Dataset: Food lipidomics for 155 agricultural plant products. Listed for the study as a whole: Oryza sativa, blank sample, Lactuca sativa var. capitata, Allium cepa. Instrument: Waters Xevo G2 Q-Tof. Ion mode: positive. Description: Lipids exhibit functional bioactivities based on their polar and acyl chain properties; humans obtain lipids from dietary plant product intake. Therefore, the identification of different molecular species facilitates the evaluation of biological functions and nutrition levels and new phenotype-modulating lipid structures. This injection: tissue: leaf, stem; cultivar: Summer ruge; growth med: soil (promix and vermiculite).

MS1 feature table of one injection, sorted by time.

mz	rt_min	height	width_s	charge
392.288	11.61	8.4e2	3	-
190.958	11.62	9.0e2	12	-
391.281	11.62	1.4e3	4	-
871.563	11.62	8.8e2	5	-
167.034	11.62	5.9e2	5	-
1276.128	11.62	4.0e2	1	-
171.150	11.62	3.6e2	3	-
673.491	11.62	3.4e2	1	-
942.928	11.63	3.6e2	3	-
279.158	11.63	4.3e2	2	-
714.515	11.63	8.5e2	2	-
690.490	11.64	9.5e2	4	-
147.932	11.64	7.7e2	6	-
895.525	11.64	6.3e2	2	-
872.572	11.64	4.9e2	3	-
139.122	11.64	4.9e2	3	-
1388.267	11.65	3.9e2	1	-
129.099	11.65	3.4e2	5	-
155.119	11.65	5.1e2	1	-
688.478	11.66	3.9e2	2	-
575.503	11.66	3.4e2	5	-
782.558	11.66	3.1e2	3	-
125.107	11.66	3.6e2	5	-
427.376	11.66	3.4e2	3	-
696.469	11.67	3.6e2	1	-
873.585	11.67	3.6e2	2	-
690.507	11.68	1.2e3	6	-
188.958	11.68	1.0e3	12	-
170.131	11.68	8.3e2	4	-
171.144	11.68	4.8e2	2	-
872.580	11.68	4.2e2	3	-
714.506	11.69	9.0e2	4	-
169.130	11.69	5.1e2	2	-
392.282	11.69	5.6e2	4	-
691.515	11.70	4.5e2	2	-
697.473	11.70	4.3e2	2	-
712.490	11.70	6.5e2	6	1
171.149	11.70	4.4e2	3	-
758.586	11.71	3.2e2	2	-
871.591	11.72	4.5e2	4	-
